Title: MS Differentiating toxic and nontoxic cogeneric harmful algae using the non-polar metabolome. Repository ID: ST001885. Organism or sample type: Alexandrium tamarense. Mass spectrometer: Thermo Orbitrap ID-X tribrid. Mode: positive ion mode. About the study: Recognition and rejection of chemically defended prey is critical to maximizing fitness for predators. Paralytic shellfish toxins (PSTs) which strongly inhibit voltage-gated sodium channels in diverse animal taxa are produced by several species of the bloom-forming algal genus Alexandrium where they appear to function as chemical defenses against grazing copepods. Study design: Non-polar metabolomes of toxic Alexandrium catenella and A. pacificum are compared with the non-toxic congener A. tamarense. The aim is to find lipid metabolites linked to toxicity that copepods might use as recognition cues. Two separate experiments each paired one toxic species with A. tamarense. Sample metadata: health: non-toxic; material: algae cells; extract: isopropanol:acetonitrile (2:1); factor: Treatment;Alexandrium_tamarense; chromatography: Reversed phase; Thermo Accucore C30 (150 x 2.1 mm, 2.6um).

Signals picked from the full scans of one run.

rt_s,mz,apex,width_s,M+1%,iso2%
456,819.648,2.0e6,3,42,-
456,802.692,1.3e6,9,-,-
456,1433.152,9.1e5,4,76,-
456,726.661,6.4e5,4,46,-
456,1108.852,4.5e5,10,-,-
457,1670.350,7.6e5,4,136,-
457,361.222,6.9e5,3,-,-
457,1109.858,6.4e5,5,-,-
457,832.697,3.1e6,4,47,26
457,994.786,1.8e6,4,81,-
457,1460.172,1.2e6,3,43,-
457,1721.372,8.5e5,4,-,-
457,1459.169,7.6e5,4,-,-
457,752.676,4.7e5,4,62,-
457,1558.131,4.5e5,4,66,-
457,1405.016,4.5e5,4,-,-
457,750.559,4.2e5,24,-,-
458,955.758,1.3e6,6,41,-
458,1742.432,9.4e5,7,-,-
458,866.781,7.0e5,4,83,-
458,870.755,3.2e6,4,58,19
458,1767.443,1.7e6,4,141,109
458,1515.232,9.6e5,4,92,47
458,1724.390,6.3e5,3,-,-
458,900.744,5.3e5,4,-,-
458,1868.479,5.1e5,3,-,-
458,1489.216,4.7e5,3,66,-
458,1672.176,4.6e5,4,-,-
459,847.679,4.1e6,6,55,22
459,1455.033,2.2e6,4,107,57
459,1817.460,1.4e6,3,96,73
459,971.790,1.4e6,4,-,-
459,948.801,1.2e6,4,64,-
459,1772.399,8.8e5,3,125,-
459,913.669,7.2e5,4,67,32
459,736.718,6.4e5,4,63,-
459,823.823,6.3e5,3,49,-
459,1822.415,6.2e5,3,83,-
459,999.821,3.9e5,3,-,-
460,1026.849,4.0e6,3,73,28
